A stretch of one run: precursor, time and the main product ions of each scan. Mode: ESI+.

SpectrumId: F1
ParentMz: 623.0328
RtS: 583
mass: [540.0048, 623.0331, 477.9839, 558.0138, 475.9925, 393.9633, 455.9845, 413.9722, 415.9645, 331.9434, 541.0092, 289.9300, 351.9519, 621.4526, 478.9894, 457.9807, 353.9478, 373.9575, 559.0126, 333.9394]
y: [100, 100, 35, 27, 21, 19, 15, 13, 10, 10, 8, 7, 7, 6, 5, 5, 5, 4, 4, 4]

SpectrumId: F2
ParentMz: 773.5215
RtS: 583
mass: [773.5227, 184.0515, 497.3046, 517.2766, 771.6100, 498.3087, 355.0605, 299.0494, 185.0545, 771.5359, 359.0201, 770.5984, 223.0464, 371.0905]
y: [100, 70, 16, 9, 6, 6, 6, 5, 5, 5, 4, 4, 4, 3]

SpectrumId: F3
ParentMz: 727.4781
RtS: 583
mass: [727.4777, 351.1843, 411.2083, 667.4543, 349.1894, 471.2300, 668.4596, 184.0503, 725.5118, 685.4337, 329.1999, 724.5182, 725.5439, 352.1893, 472.2303, 335.2454, 297.1714, 686.4371, 350.1909, 321.3068, 647.4178, 669.4684, 657.4417, 383.3619, 625.3745, 412.2093, 181.0628, 607.4295]
y: [100, 9, 6, 6, 5, 5, 4, 3, 3, 3, 3, 3, 3, 3, 2, 2, 2, 2, 2, 1, 1, 1, 1, 1, 1, 1, 1, 1]

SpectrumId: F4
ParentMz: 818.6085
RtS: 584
mass: [816.6029, 759.5330, 818.6099, 184.0521, 760.5342, 798.5912, 146.9565, 799.5961, 635.5341, 104.0755, 613.5566, 761.5438, 815.6008, 636.5422, 614.5533, 86.0617, 800.6053, 132.0752, 763.5162, 757.5134, 637.5455]
y: [100, 89, 79, 46, 39, 31, 24, 19, 19, 14, 11, 10, 8, 8, 7, 7, 6, 6, 5, 5, 4]

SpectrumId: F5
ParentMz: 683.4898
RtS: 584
mass: [333.1950, 301.1675, 334.1982, 165.0686, 203.0885, 273.1697, 283.1564, 163.0524, 151.0500, 177.0690, 681.4656, 205.1013, 302.1725, 84.9945, 351.2789, 191.0864, 680.5864, 623.4653, 255.1501]
y: [100, 33, 25, 23, 18, 13, 13, 12, 11, 8, 7, 7, 7, 7, 6, 6, 6, 4, 4]

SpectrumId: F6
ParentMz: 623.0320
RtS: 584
mass: [623.0320, 540.0039, 477.9853, 558.0152, 475.9910, 455.9821, 393.9653, 541.0089, 415.9684, 413.9708, 331.9432, 478.9919, 351.9495, 308.2844, 457.9772, 291.9286, 621.4469, 333.9396, 289.9291]
y: [100, 91, 33, 27, 20, 17, 16, 10, 9, 8, 8, 6, 6, 5, 5, 5, 5, 4, 4]

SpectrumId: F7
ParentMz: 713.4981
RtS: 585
mass: [713.4974, 369.1943, 429.2197, 653.4771, 370.1997, 430.2246, 184.0519, 349.1884, 654.4796, 329.1989, 355.1777, 711.5384, 710.5392, 387.2076, 297.1710, 137.0692, 213.1098, 388.2115, 315.1869]
y: [100, 18, 10, 5, 5, 3, 3, 2, 2, 2, 2, 2, 2, 1, 1, 1, 1, 1, 1]

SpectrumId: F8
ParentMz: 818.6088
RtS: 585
mass: [759.5330, 818.6064, 816.6019, 760.5372, 184.0514, 635.5377, 798.5940, 146.9562, 636.5400, 799.6006, 613.5569, 104.0756, 132.0747, 761.5400, 815.6080, 800.6022, 763.5155, 614.5542, 86.0623, 757.5082, 758.5217, 185.0543, 764.5166]
y: [100, 97, 90, 48, 45, 33, 27, 22, 16, 16, 16, 14, 13, 13, 9, 9, 8, 7, 7, 5, 4, 4, 4]

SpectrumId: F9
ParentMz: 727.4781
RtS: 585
mass: [727.4799, 724.5068, 725.5181, 349.1891, 471.2342, 351.1879, 685.4307, 411.2108, 723.5065, 321.3039, 686.4345, 383.3624, 667.4492, 325.2607, 335.2516, 469.2774, 724.6248, 657.4489, 725.6690, 470.2757, 235.1154, 313.2604, 687.4322, 187.1289, 669.4697, 177.0756, 668.4562, 191.0794]
y: [100, 55, 18, 14, 13, 12, 10, 8, 6, 6, 6, 5, 4, 4, 4, 4, 4, 4, 4, 4, 4, 4, 3, 3, 3, 3, 3, 3]

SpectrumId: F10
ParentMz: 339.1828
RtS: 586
mass: [339.1802, 279.1056, 297.3232, 209.0581, 135.0901, 235.1156, 337.1509, 279.1389, 177.0665, 337.1903, 163.0489, 221.1010, 123.0517, 337.1157, 191.0461, 147.0543, 183.0422, 123.0101, 296.3255]
y: [100, 17, 15, 14, 14, 14, 13, 13, 11, 10, 10, 10, 9, 8, 8, 8, 8, 7, 7]

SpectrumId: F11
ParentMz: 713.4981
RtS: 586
mass: [713.4978, 369.1958, 429.2198, 711.5379, 710.5392, 653.4770, 370.1989, 654.4741, 184.0517, 387.2069, 430.2191, 349.1900, 333.1953, 329.1993, 646.5430, 165.0678, 710.6290, 388.2112, 711.6260, 454.2874, 343.1808, 341.1948, 297.1695, 213.1079, 355.1794, 137.0701, 315.1810, 371.2039]
y: [100, 18, 12, 7, 6, 5, 4, 4, 3, 3, 2, 2, 2, 2, 1, 1, 1, 1, 1, 1, 1, 1, 1, 1, 1, 1, 1, 1]

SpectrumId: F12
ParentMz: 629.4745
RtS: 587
mass: [629.4749, 373.2270, 374.2293, 371.2099, 626.5337, 627.4587, 627.5329]
y: [100, 64, 17, 11, 9, 9, 6]

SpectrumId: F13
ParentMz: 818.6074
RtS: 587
mass: [818.6064, 759.5331, 816.6022, 184.0528, 760.5368, 798.5917, 635.5368, 146.9559, 104.0752, 799.5991, 132.0746, 636.5405, 763.5153, 613.5526, 761.5323, 815.6133, 614.5583, 800.6042, 757.5220, 224.1877, 86.0613, 97.0684]
y: [100, 98, 92, 57, 50, 29, 26, 24, 21, 16, 12, 11, 10, 10, 9, 8, 8, 7, 5, 5, 5, 4]

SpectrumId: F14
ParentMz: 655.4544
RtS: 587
mass: [655.4586, 339.1841, 399.2060, 597.4489, 653.4761, 355.2151, 532.5052, 514.4950, 652.4916, 276.2566, 599.4614, 598.4532, 595.4274, 237.0925, 340.1845, 400.2106, 596.4371, 165.0704, 341.1972, 653.3306, 401.2094, 123.0098, 652.5733, 145.0709, 337.1781, 357.1943, 315.2188, 325.1992]
y: [100, 72, 69, 51, 44, 37, 34, 24, 17, 16, 16, 15, 13, 11, 10, 9, 9, 8, 8, 8, 8, 8, 7, 7, 7, 7, 7, 6]

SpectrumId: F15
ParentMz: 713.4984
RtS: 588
mass: [713.4977, 369.1953, 429.2184, 653.4745, 711.5403, 370.1978, 184.0515, 654.4843, 387.2070, 430.2225, 329.2021, 710.5363, 333.1931, 655.4879, 349.1898, 187.0907, 315.1820, 341.1975, 710.6274, 213.1109, 195.0953, 645.4483]
y: [100, 17, 10, 6, 5, 4, 2, 2, 2, 2, 1, 1, 1, 1, 1, 1, 1, 1, 1, 1, 1, 1]

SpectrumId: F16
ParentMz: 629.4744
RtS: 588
mass: [629.4749, 373.2266, 371.2105, 627.4546, 626.5285, 374.2314, 627.5347, 372.2147, 626.4553, 299.1855, 329.1996, 213.1076]
y: [100, 96, 39, 39, 24, 23, 16, 8, 6, 4, 4, 4]

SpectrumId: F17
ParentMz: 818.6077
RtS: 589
mass: [759.5317, 816.6011, 818.6108, 184.0517, 760.5386, 635.5380, 798.5922, 799.5955, 146.9563, 104.0753, 613.5571, 636.5447, 800.6017, 763.5118, 761.5443, 614.5563, 132.0746, 815.5976, 815.5552, 757.5081, 128.1158, 762.5371, 86.0641]
y: [100, 92, 80, 43, 39, 29, 26, 16, 15, 13, 13, 11, 9, 9, 8, 8, 8, 7, 6, 6, 5, 5, 4]

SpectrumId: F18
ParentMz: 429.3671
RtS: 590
mass: [165.0676, 177.0684, 191.0864, 163.0887, 205.1031, 429.3653, 166.0714, 149.0712, 219.1197, 175.0895, 167.0462, 137.0696, 151.0499, 201.1066, 289.2039, 233.1361]
y: [100, 19, 19, 18, 16, 13, 11, 10, 7, 7, 5, 5, 4, 4, 4, 4]

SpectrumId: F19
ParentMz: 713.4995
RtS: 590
mass: [713.4979, 711.5390, 429.2185, 369.1970, 333.1964, 710.5273, 184.0510, 349.1900, 430.2229, 710.6365, 711.4468, 586.5130, 653.4787, 711.6354, 313.2602, 585.5214, 171.0951, 165.0680, 177.0747, 702.3957, 431.2308, 81.0335, 315.1869, 491.3138, 159.9797, 307.1402, 111.0861, 319.1726]
y: [100, 38, 30, 10, 10, 10, 9, 5, 4, 4, 4, 4, 4, 4, 4, 3, 3, 3, 3, 3, 2, 2, 2, 2, 2, 2, 2, 2]

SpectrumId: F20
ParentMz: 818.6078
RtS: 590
mass: [759.5325, 816.6002, 818.6054, 760.5343, 184.0522, 798.5941, 635.5331, 146.9562, 104.0753, 636.5408, 613.5527, 761.5398, 132.0742, 763.5151, 815.5905, 799.5932, 128.1150, 614.5562, 800.6033, 86.0616, 749.5267, 757.5226, 224.1820, 815.7003]
y: [100, 73, 72, 40, 32, 23, 22, 22, 21, 15, 13, 11, 11, 10, 9, 9, 8, 6, 5, 4, 4, 4, 4, 4]

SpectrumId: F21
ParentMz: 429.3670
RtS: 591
mass: [165.0676, 177.0685, 163.0880, 205.1032, 429.3671, 191.0860, 149.0709, 166.0715, 219.1204, 175.0895, 137.0692, 201.1089, 159.0927, 139.0488, 135.0541]
y: [100, 22, 18, 16, 13, 13, 12, 11, 8, 8, 7, 5, 4, 4, 4]

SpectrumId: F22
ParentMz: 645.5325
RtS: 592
mass: [520.5060, 502.4940, 264.2542, 500.4794, 518.4905, 521.5095, 280.2490, 503.4996, 262.2374, 643.4922, 519.4915, 265.2577, 501.4816, 263.2406, 522.5138, 109.0708, 645.5244, 281.2557, 121.0736, 642.4853, 504.5019, 256.2488, 83.0496, 627.5301, 339.1823, 95.0523, 81.0347, 334.2987]
y: [100, 94, 71, 50, 44, 43, 42, 40, 32, 20, 19, 15, 14, 9, 8, 7, 7, 7, 6, 6, 6, 5, 5, 5, 5, 5, 4, 4]

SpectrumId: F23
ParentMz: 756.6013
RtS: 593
mass: [276.2549, 558.5226, 277.2578, 300.2774, 576.5331, 559.5264, 259.2261, 294.2664, 396.3394, 753.5492, 738.5924, 560.5383, 184.0520, 577.5356, 366.3287, 397.3437, 739.5945]
y: [100, 26, 19, 15, 15, 14, 13, 12, 10, 9, 9, 9, 8, 6, 5, 5, 5]

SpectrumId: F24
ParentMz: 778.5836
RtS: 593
mass: [778.5838, 184.0525, 639.5386, 776.6540, 776.5707, 707.5145, 313.2637, 775.5192, 414.2976, 775.6046, 415.3017, 325.2656, 185.0537, 262.2382, 640.5380, 359.2541, 224.1849]
y: [100, 9, 2, 2, 2, 1, 1, 1, 1, 1, 1, 1, 1, 1, 1, 1, 1]

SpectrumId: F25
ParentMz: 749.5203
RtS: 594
mass: [749.5196, 497.3057, 184.0511, 493.2732, 498.3082, 494.2758, 313.2634, 688.5529, 746.5991, 185.0558, 239.2199, 747.5994, 689.5538, 747.5247, 383.3626]
y: [100, 17, 11, 6, 5, 2, 2, 2, 2, 1, 1, 1, 1, 1, 1]

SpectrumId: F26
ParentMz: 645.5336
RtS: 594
mass: [520.5050, 502.4952, 264.2537, 500.4785, 518.4898, 643.4563, 503.4981, 521.5086, 280.2505, 262.2374, 501.4803, 265.2573, 519.4958, 281.2525, 339.1860, 522.5150, 642.4812, 263.2420, 135.0914, 627.5270, 583.4620, 317.1968, 81.0349]
y: [100, 92, 70, 42, 39, 38, 33, 32, 30, 28, 16, 15, 11, 9, 8, 8, 7, 6, 5, 5, 5, 4, 4]

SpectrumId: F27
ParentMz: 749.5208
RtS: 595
mass: [749.5209, 497.3049, 184.0520, 493.2744, 498.3106, 688.5500, 313.2626, 746.5972, 494.2789, 239.2216, 185.0550, 689.5549, 341.2020, 747.5918, 436.2787, 475.3209, 135.0901, 495.2808, 496.3060, 383.3628, 309.2311, 361.2681]
y: [100, 17, 13, 8, 4, 3, 3, 2, 2, 2, 2, 2, 1, 1, 1, 1, 1, 1, 1, 1, 1, 1]

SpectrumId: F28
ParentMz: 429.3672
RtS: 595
mass: [165.0677, 177.0685, 163.0882, 205.1033, 166.0712, 429.3653, 149.0713, 219.1211, 191.0845, 175.0887, 137.0691, 187.0908, 177.1065, 233.1346, 189.1065, 201.1091, 427.2953]
y: [100, 24, 17, 15, 14, 14, 13, 11, 11, 9, 6, 6, 5, 5, 4, 4, 4]

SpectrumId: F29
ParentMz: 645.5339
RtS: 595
mass: [643.4556, 520.5057, 502.4939, 264.2541, 518.4910, 280.2501, 500.4787, 503.4966, 521.5092, 262.2378, 265.2575, 501.4808, 519.4935, 522.5143, 642.4672, 83.0514, 263.2392, 504.5042, 281.2527, 97.0679, 95.0520, 339.1844, 256.2470, 567.4344, 109.0718, 627.5222]
y: [100, 79, 65, 59, 38, 36, 35, 29, 29, 21, 12, 11, 11, 8, 6, 6, 5, 5, 5, 5, 4, 4, 4, 4, 4, 4]

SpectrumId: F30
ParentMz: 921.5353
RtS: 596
mass: [625.2207, 626.2247, 643.2315, 627.2208, 644.2352, 645.2299, 921.5347, 628.2205, 903.5222, 642.2235, 593.1950, 750.5225, 904.5267, 905.5354, 749.5289, 305.9711, 918.5373, 583.2092, 646.2347]
y: [100, 46, 43, 36, 18, 17, 11, 11, 10, 8, 7, 7, 7, 7, 6, 6, 5, 5, 4]

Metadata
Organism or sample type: Lobophytum sp.
Acquired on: maXis
Study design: Extracts of soft corals of the genus Lobophytum collected at Sabang Island were profiled by LC-MS/MS for diterpenes (cembranoids) and analysed by molecular networking.
Material: soft coral extract
Project: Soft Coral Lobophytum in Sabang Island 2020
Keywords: Soft Coral, Diterpene, Cembranoids
